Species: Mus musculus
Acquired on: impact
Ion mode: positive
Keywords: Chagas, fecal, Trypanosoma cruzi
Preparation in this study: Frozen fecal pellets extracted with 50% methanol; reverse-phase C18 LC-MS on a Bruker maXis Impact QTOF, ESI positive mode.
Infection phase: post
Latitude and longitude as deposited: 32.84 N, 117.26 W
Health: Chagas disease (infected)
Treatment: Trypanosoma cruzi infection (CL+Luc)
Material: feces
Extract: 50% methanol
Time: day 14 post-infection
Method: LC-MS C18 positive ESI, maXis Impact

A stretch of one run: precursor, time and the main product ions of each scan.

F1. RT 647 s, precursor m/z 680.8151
  Peak m/z  rel. int.
  117.0957        653
  157.1264        290
  175.1374        556
  313.2002        266
  373.2407        271
  375.2372        409
  389.2549        484
  402.2610        385
  409.2701        418
  431.2813        461
  433.2794        482
  438.2917        449
  447.2939        738
  460.3049        352
  467.3116        275
  489.3225        296
  491.3200        479
  496.3319        293
  505.3358        470
  518.3459        310
  518.8450        263
  549.3625        434
  563.3789        554
  607.4023        401
  621.4203        484
  665.4448        548
  677.4576        881
  677.7112        999
  677.7955        540
  677.9615        775
  678.1253        284
  678.2104        330
  678.4566        756
  678.7025        599
  678.9496        499

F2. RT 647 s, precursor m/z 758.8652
  Peak m/z  rel. int.
   87.0496        309
   99.0854        445
  115.0808        335
  117.0965        999
  133.0902        343
  157.1265        619
  175.1377        884
  186.1269        302
  233.1779        617
  380.2459        277
  389.2566        360
  403.2527        352
  409.2677        324
  432.2713        387
  433.2755        280
  435.2574        328
  438.2876        342
  446.2878        282
  447.2925        423
  461.2921        394
  497.3260        311
  505.3352        596
  519.3346        364
  548.3560        427
  563.3781        396
  621.4185        453
  667.4240        329
  679.4601        486
  725.4642        406
  737.5027        383
  738.5034        280
  755.1753        756
  755.5108        755
  755.8428        873
  756.1764        455
  756.5042        307

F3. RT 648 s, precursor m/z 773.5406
  Peak m/z  rel. int.
   99.0856        485
  115.0795        403
  117.0957        999
  133.0912        306
  157.1258        498
  173.1024        270
  175.1373        759
  177.1181        271
  186.1299        316
  233.1784        501
  313.2022        296
  389.2531        305
  396.2427        338
  409.2679        350
  425.2684        291
  438.2913        360
  447.2927        499
  454.2867        251
  467.3100        326
  483.3015        363
  496.3324        300
  505.3372        451
  512.3262        420
  541.3507        360
  563.3751        480
  570.3689        326
  621.4207        513
  653.4038        269
  665.4485        276
  679.4626        579
  711.4542        359
  737.4987        578
  769.4995        315
  769.8504        486
  770.1842        544
  770.5116        405

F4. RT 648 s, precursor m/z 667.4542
  Peak m/z  rel. int.
  115.0803         36
  117.0959         68
  157.1248         38
  175.1370         58
  313.2020         48
  331.2126         41
  351.2292         46
  371.2439         31
  380.2457         59
  389.2528        106
  409.2688         97
  409.7711         33
  438.2897         89
  438.7910         33
  447.2934        106
  448.2973         34
  467.3100        110
  467.8118         41
  496.3289         70
  496.8350         38
  505.3365         97
  525.3499         61
  554.3749         41
  563.3779         90
  564.3796         31
  583.3920         37
  621.4171        109
  622.4236         34
  648.1106        138
  648.4443        144
  648.7805         82
  649.1143         37
  663.7869         32
  667.4550        999

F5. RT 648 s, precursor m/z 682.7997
  Peak m/z  rel. int.
  117.0956         71
  175.1365         62
  313.2019         33
  373.2383         45
  375.2361         58
  380.2480         56
  389.2516         77
  402.2616         62
  409.2682         69
  409.7712         32
  431.2813         81
  431.7825         36
  433.2777         76
  438.2893         69
  447.2930         84
  460.3020         76
  460.8045         38
  467.3115         55
  467.8120         36
  489.3224         72
  489.8261         42
  491.3181         68
  496.3313         61
  505.3354         72
  518.3444         64
  525.3501         40
  547.3646         43
  549.3639         46
  563.3767         58
  607.4019         54
  621.4172         79
  665.4430         68
  679.4573         88
  680.4640         46
  682.7999        999

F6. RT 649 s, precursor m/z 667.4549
  Peak m/z  rel. int.
  117.0955         67
  157.1253         41
  175.1366         54
  233.1771         29
  313.2025         43
  331.2097         31
  351.2291         31
  371.2414         30
  380.2484         65
  380.7502         32
  389.2521         95
  409.2691         83
  409.7696         36
  429.2853         32
  438.2902         90
  438.7918         39
  447.2949        131
  467.3081        101
  467.8116         39
  496.3308         67
  496.8335         43
  505.3361         91
  525.3510         52
  525.8538         34
  554.3725         39
  563.3767         94
  564.3809         31
  583.3909         29
  621.4170         99
  622.4217         38
  648.1066        100
  648.4421         81
  648.7758         41
  667.4551        999

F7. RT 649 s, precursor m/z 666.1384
  Peak m/z  rel. int.
  115.0796        138
  117.0955        369
  157.1261        142
  175.1370        289
  186.1277        177
  233.1779        163
  313.2009        157
  331.2096        156
  351.2274        145
  371.2404        138
  380.2488        230
  389.2521        292
  409.2689        322
  409.7706        185
  438.2882        349
  438.7891        181
  447.2926        463
  467.3099        266
  467.8101        142
  496.3311        303
  496.8322        173
  505.3345        442
  525.3509        227
  554.3743        144
  563.3755        404
  564.3768        131
  621.4174        415
  648.1075        289
  648.4441        187
  662.7820        653
  663.1182        999
  663.4504        660
  663.7858        326

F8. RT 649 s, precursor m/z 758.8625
  Peak m/z  rel. int.
   87.0497        320
   99.0855        532
  115.0799        450
  117.0954        999
  133.0907        401
  151.0893        339
  157.1259        479
  175.1363        822
  233.1777        491
  377.2163        326
  380.2497        337
  389.2514        449
  403.2489        397
  409.2676        314
  432.2707        416
  438.2870        393
  447.2939        660
  461.2923        377
  467.3093        355
  490.3122        432
  496.3321        309
  505.3331        528
  519.3313        520
  519.8386        327
  548.3524        416
  563.3780        521
  577.3766        421
  606.3998        340
  621.4164        491
  667.4252        368
  679.4622        568
  725.4638        493
  737.4971        512
  755.1699        546
  755.5059        646
  755.8403        476

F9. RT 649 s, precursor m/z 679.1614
  Peak m/z  rel. int.
  117.0959        743
  157.1262        364
  175.1366        643
  186.1277        400
  233.1773        415
  313.2008        353
  373.2397        480
  375.2374        541
  380.2483        538
  389.2518        758
  402.2604        632
  409.2684        684
  409.7678        360
  431.2812        824
  431.7832        344
  433.2779        811
  438.2896        764
  447.2924        843
  460.3025        684
  467.3087        613
  489.3219        661
  491.3198        610
  496.3314        443
  505.3350        781
  518.3438        484
  525.3505        378
  547.3628        446
  549.3604        498
  563.3766        758
  607.4023        573
  621.4161        779
  665.4418        731
  677.4559        999

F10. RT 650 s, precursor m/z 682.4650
  Peak m/z  rel. int.
  115.0800         20
  117.0958         44
  175.1366         33
  186.1276         20
  373.2413         28
  375.2359         40
  380.2470         38
  389.2525         39
  402.2607         44
  402.7620         21
  409.2694         37
  431.2811         46
  431.7829         25
  433.2786         46
  438.2880         44
  447.2931         59
  460.3017         42
  460.8034         26
  467.3104         38
  467.8120         24
  489.3208         44
  489.8250         25
  491.3183         37
  496.3309         31
  505.3349         49
  518.3447         29
  525.3504         20
  547.3611         19
  549.3600         32
  563.3760         42
  607.4022         42
  621.4174         46
  665.4449         40
  679.4596         51
  680.4633         27
  682.4659        999

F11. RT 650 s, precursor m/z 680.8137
  Peak m/z  rel. int.
  117.0961        984
  157.1268        417
  175.1372        798
  186.1277        363
  233.1782        431
  375.2375        553
  380.2476        481
  389.2526        783
  402.2610        636
  409.2684        724
  431.2806        752
  431.7845        446
  433.2774        841
  438.2885        584
  447.2927        999
  460.3008        663
  467.3096        558
  489.3218        620
  491.3196        711
  496.3311        478
  505.3335        950
  518.3428        472
  549.3604        649
  563.3766        894
  607.4022        599
  621.4166        931
  665.4439        859
  677.4552        471
  677.7055        766
  677.9600        616
  678.2080        439
  678.4498        375

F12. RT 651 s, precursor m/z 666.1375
  Peak m/z  rel. int.
  115.0804        264
  117.0960        616
  175.1370        547
  186.1278        313
  233.1776        234
  313.2006        304
  331.2112        238
  351.2254        260
  371.2418        274
  380.2495        559
  380.7507        254
  389.2508        833
  409.2672        546
  409.7709        278
  438.2888        756
  438.7915        293
  447.2929        999
  448.2966        303
  467.3102        650
  467.8116        326
  496.3299        536
  496.8319        312
  505.3339        882
  506.3379        242
  525.3498        372
  525.8534        233
  563.3760        843
  621.4177        861
  622.4202        283
  662.7859        393
  663.1182        706
  663.4500        440

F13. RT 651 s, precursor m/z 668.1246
  Peak m/z  rel. int.
  117.0956         84
  157.1079         37
  175.1367         59
  186.1281         42
  233.1785         48
  313.2011         52
  331.2112         45
  351.2276         54
  371.2427         50
  380.2472         88
  389.2519        120
  409.2689        131
  409.7682         56
  429.2846         41
  438.2899        146
  438.7909         51
  447.2936        146
  448.2982         37
  467.3091        121
  467.8125         71
  496.3305        100
  496.8333         53
  505.3368        135
  506.3396         38
  525.3519         75
  525.8548         41
  554.3728         46
  563.3758        107
  564.3807         39
  621.4180        135
  622.4227         39
  648.1084         36
  648.4451         38
  666.4487         84
  668.1238        999

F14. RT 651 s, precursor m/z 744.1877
  Peak m/z  rel. int.
   87.0490        328
   99.0856        541
  115.0806        386
  117.0956        999
  157.1265        692
  175.1358        721
  186.1274        301
  233.1790        465
  380.2479        306
  381.2377        290
  389.2519        420
  391.2304        377
  409.2689        410
  417.2644        287
  438.2885        423
  439.2826        506
  446.2896        306
  447.2945        654
  467.3073        336
  468.3001        485
  497.3218        376
  505.3361        589
  525.3471        312
  526.3445        474
  555.3625        418
  563.3747        534
  621.4174        597
  623.3983        339
  679.4571        541
  681.4387        426
  737.5013        509
  739.4842        525
  740.4920        519
  740.8302        707
  741.1660        613
  741.4957        312

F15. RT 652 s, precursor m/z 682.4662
  Peak m/z  rel. int.
   99.0861         20
  117.0958         43
  175.1369         32
  186.1281         20
  313.2024         23
  373.2414         30
  375.2379         36
  380.2487         34
  389.2531         44
  402.2622         41
  409.2687         33
  431.2822         46
  431.7825         24
  433.2786         46
  438.2896         42
  447.2935         50
  460.3035         42
  460.8057         25
  467.3101         38
  489.3228         40
  491.3183         42
  496.3318         25
  505.3345         48
  518.3444         31
  518.8471         20
  547.3637         26
  549.3600         35
  563.3766         44
  607.4028         37
  621.4182         49
  665.4443         43
  666.4484         21
  679.4611         54
  680.4632         25
  682.4661        999

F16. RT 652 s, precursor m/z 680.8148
  Peak m/z  rel. int.
   99.0862        414
  117.0960        960
  157.1265        463
  175.1371        674
  233.1787        436
  373.2412        460
  375.2376        678
  380.2489        462
  389.2521        761
  402.2600        499
  409.2679        590
  431.2812        745
  431.7839        398
  433.2794        793
  438.2894        728
  447.2924        966
  460.3010        738
  460.8048        432
  467.3110        618
  489.3232        747
  489.8248        361
  491.3208        758
  496.3319        493
  505.3357        999
  518.3442        451
  525.3533        370
  549.3618        672
  563.3751        799
  607.4031        747
  621.4191        935
  665.4453        800
  677.4517        435
  677.7080        610
  677.9583        484

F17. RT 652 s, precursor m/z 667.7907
  Peak m/z  rel. int.
  117.0959         56
  157.1085         30
  157.1263         21
  175.1371         37
  186.1279         36
  233.1780         25
  313.2007         31
  331.2111         24
  351.2275         28
  371.2424         31
  380.2486         55
  389.2528         85
  409.2692         71
  409.7715         35
  429.2859         19
  438.2902         79
  438.7919         35
  447.2948        100
  448.2974         21
  467.3104         65
  467.8121         35
  496.3319         62
  496.8335         35
  505.3358         85
  506.3402         23
  525.3516         41
  525.8529         23
  554.3726         29
  554.8761         21
  563.3771         76
  564.3797         21
  621.4188         77
  622.4218         29
  667.7904        999

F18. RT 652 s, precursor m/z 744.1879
  Peak m/z  rel. int.
   99.0863        484
  115.0805        466
  117.0959        999
  157.1260        485
  175.1372        837
  177.1167        312
  186.1282        393
  233.1786        623
  381.2383        367
  389.2526        615
  391.2328        400
  409.2705        362
  410.2592        362
  438.2913        543
  439.2823        554
  447.2925        759
  449.2720        374
  467.3075        452
  468.3004        496
  468.8009        318
  496.3291        369
  497.3224        458
  505.3354        654
  526.3448        458
  555.3635        457
  563.3745        528
  565.3583        434
  621.4185        615
  623.3964        421
  679.4581        586
  681.4392        493
  737.5011        612
  739.4824        618
  740.4954        577
  740.8329        576
  741.1648        420

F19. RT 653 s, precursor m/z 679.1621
  Peak m/z  rel. int.
  117.0959        690
  175.1371        523
  233.1783        346
  313.2010        379
  344.2184        312
  373.2402        469
  375.2370        462
  380.2490        497
  389.2541        685
  402.2616        653
  409.2690        756
  431.2824        881
  433.2791        715
  438.2910        596
  447.2930        999
  460.3044        637
  460.8048        426
  467.3109        583
  489.3232        683
  491.3195        528
  496.3318        493
  505.3349        710
  518.3441        469
  525.3521        338
  547.3622        396
  549.3582        517
  563.3776        675
  607.4015        641
  621.4189        717
  665.4449        724
  666.4474        323
  677.4580        500

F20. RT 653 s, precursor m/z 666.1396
  Peak m/z  rel. int.
   99.0866        188
  115.0803        176
  117.0961        546
  157.1090        231
  157.1259        198
  175.1372        441
  186.1287        267
  233.1783        274
  313.2023        278
  331.2113        264
  351.2282        267
  371.2422        220
  380.2486        453
  380.7502        187
  389.2530        735
  409.2701        564
  409.7717        264
  438.2907        652
  438.7912        292
  447.2943        999
  448.2977        205
  467.3117        600
  467.8132        289
  496.3315        513
  496.8333        242
  505.3369        830
  506.3401        238
  525.3531        350
  525.8558        194
  554.3749        237
  563.3774        830
  564.3785        219
  621.4199        800
  622.4238        287

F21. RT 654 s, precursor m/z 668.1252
  Peak m/z  rel. int.
  117.0961         67
  157.1088         34
  175.1378         52
  186.1278         41
  233.1784         33
  313.2028         41
  331.2117         40
  351.2283         42
  371.2424         42
  380.2487         80
  380.7505         39
  389.2535        103
  409.2702        121
  409.7727         49
  438.2905        113
  438.7925         60
  447.2944        138
  448.2978         36
  467.3116        102
  467.8132         56
  496.3320         87
  496.8350         47
  505.3365        110
  506.3398         35
  525.3529         68
  525.8564         34
  554.3734         37
  554.8759         30
  563.3774        111
  564.3824         40
  621.4186        117
  622.4259         47
  666.4499         42
  668.1264        999

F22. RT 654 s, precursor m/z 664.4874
  Peak m/z  rel. int.
   99.0858        195
  117.0963        497
  157.1083        184
  175.1368        390
  186.1283        226
  233.1789        248
  313.2012        288
  331.2124        255
  351.2277        220
  371.2431        282
  380.2495        516
  380.7510        231
  389.2532        764
  409.2691        691
  409.7718        310
  429.2843        184
  438.2904        759
  438.7925        270
  447.2947        999
  448.2973        228
  467.3113        746
  467.8136        313
  496.3328        569
  496.8346        232
  505.3365        959
  506.3396        227
  525.3536        361
  525.8545        222
  554.3749        255
  563.3782        799
  564.3815        243
  583.3937        175
  621.4210        869
  622.4235        232

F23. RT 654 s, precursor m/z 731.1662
  Peak m/z  rel. int.
   99.0857         32
  117.0960         48
  157.1273         21
  175.1378         38
  186.1287         20
  233.1782         28
  380.2510         28
  388.2468         28
  389.2543         40
  405.2477         36
  409.2699         31
  417.2675         38
  417.7709         20
  424.2758         20
  438.2916         34
  446.2889         44
  447.2952         44
  453.2974         20
  463.2899         27
  467.3106         37
  475.3094         41
  477.3031         20
  496.3331         27
  504.3288         37
  504.8324         22
  505.3351         45
  533.3490         27
  533.8513         20
  562.3699         28
  563.3753         37
  579.3741         21
  621.4201         40
  637.4138         27
  679.4632         39
  695.4562         29
  731.1664        999

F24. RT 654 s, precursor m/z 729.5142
  Peak m/z  rel. int.
   99.0864        433
  115.0805        616
  117.0960        999
  133.0904        371
  157.1259        533
  175.1378        896
  186.1278        408
  233.1783        423
  347.2075        357
  380.2471        415
  388.2457        394
  389.2532        642
  405.2480        424
  409.2726        562
  417.2666        559
  438.2892        578
  446.2873        634
  447.2952        882
  463.2886        469
  467.3114        538
  475.3087        619
  475.8114        361
  496.3310        427
  504.3303        682
  505.3372        777
  533.3491        537
  562.3718        478
  563.3778        696
  579.3719        472
  621.4210        729
  637.4119        388
  679.4601        779
  695.4553        575
  723.4816        357
  726.1569        440
  726.4970        593

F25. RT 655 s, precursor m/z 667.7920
  Peak m/z  rel. int.
  117.0963         46
  157.1080         19
  175.1376         34
  186.1286         26
  233.1791         21
  313.2018         28
  331.2113         25
  351.2275         25
  371.2441         26
  380.2490         55
  380.7513         24
  389.2531         71
  409.2702         71
  409.7711         30
  438.2906         76
  438.7923         33
  447.2946         90
  448.2978         24
  467.3114         64
  467.8130         35
  496.3311         58
  496.8344         28
  505.3362         77
  506.3412         25
  525.3525         37
  525.8557         21
  554.3734         25
  563.3775         70
  564.3808         26
  583.3955         18
  621.4199         79
  622.4226         28
  667.7922        999

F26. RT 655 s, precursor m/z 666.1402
  Peak m/z  rel. int.
   99.0858        226
  117.0961        614
  157.1086        237
  157.1265        235
  175.1373        452
  186.1293        305
  233.1778        231
  313.2026        289
  331.2107        251
  351.2283        272
  371.2430        293
  380.2482        449
  380.7498        209
  389.2534        824
  409.2695        603
  409.7725        252
  438.2911        736
  438.7911        287
  447.2948        999
  448.2973        265
  467.3114        653
  467.8131        355
  496.3318        482
  496.8347        277
  505.3366        843
  506.3400        241
  525.3536        427
  525.8546        216
  554.3732        226
  563.3785        884
  564.3818        247
  621.4201        959
  622.4213        301

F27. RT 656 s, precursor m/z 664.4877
  Peak m/z  rel. int.
   99.0862        175
  117.0961        493
  157.1084        242
  157.1260        242
  175.1374        420
  186.1284        263
  233.1783        231
  313.2018        306
  331.2122        266
  351.2281        300
  371.2441        270
  380.2492        564
  380.7503        201
  389.2541        762
  409.2695        694
  409.7707        266
  438.2903        768
  438.7936        332
  447.2948        999
  448.2993        236
  467.3112        655
  467.8137        318
  496.3311        578
  496.8333        281
  505.3368        888
  506.3392        217
  525.3536        395
  525.8537        240
  554.3740        285
  563.3771        795
  564.3806        201
  583.3940        187
  621.4189        943
  622.4234        294

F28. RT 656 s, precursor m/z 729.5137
  Peak m/z  rel. int.
   99.0856        400
  115.0805        298
  117.0959        999
  157.1274        620
  175.1376        657
  186.1285        355
  233.1785        440
  380.2490        365
  388.2471        381
  389.2523        539
  405.2490        446
  409.2695        439
  417.2669        569
  433.2780        304
  438.2896        560
  446.2881        730
  447.2955        837
  463.2882        496
  467.3109        478
  475.3095        601
  475.8122        299
  496.3339        463
  504.3285        528
  505.3364        671
  521.3320        398
  533.3496        529
  562.3723        423
  563.3770        641
  579.3718        359
  621.4193        700
  637.4135        461
  679.4622        677
  695.4584        654
  725.8232        305
  726.1581        343
  726.4922        330

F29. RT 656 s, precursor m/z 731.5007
  Peak m/z  rel. int.
   99.0861         33
  117.0960         72
  157.1268         35
  175.1374         51
  186.1289         28
  371.2421         31
  380.2473         48
  388.2469         46
  389.2531         48
  405.2473         44
  409.2705         56
  417.2664         54
  417.7689         31
  424.2732         29
  438.2906         49
  446.2896         66
  446.7910         30
  447.2931         65
  463.2889         36
  467.3120         49
  475.3073         51
  475.8114         29
  496.3323         43
  504.3285         57
  505.3357         66
  521.3306         31
  533.3498         53
  533.8520         30
  562.3712         41
  563.3770         52
  579.3727         32
  621.4203         51
  637.4142         31
  679.4606         55
  695.4542         52
  731.5007        999

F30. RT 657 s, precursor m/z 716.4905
  Peak m/z  rel. int.
   99.0858         29
  117.0956         58
  157.1274         25
  175.1368         35
  351.2270         26
  361.2225         32
  380.2480         37
  389.2537         39
  395.2526         44
  409.2693         41
  419.2624         46
  424.2755         42
  438.2912         46
  438.7928         25
  447.2955         52
  453.2947         55
  467.3112         45
  477.3057         33
  482.3156         52
  496.3322         36
  505.3357         48
  511.3367         43
  535.3453         36
  540.3577         36
  563.3762         40
  569.3802         25
  593.3876         27
  621.4216         47
  651.4318         42
  667.7896         31
  679.4600         57
  709.4719         44
  713.9816         26
  714.2355         31
  714.4812         42
  716.4899        999
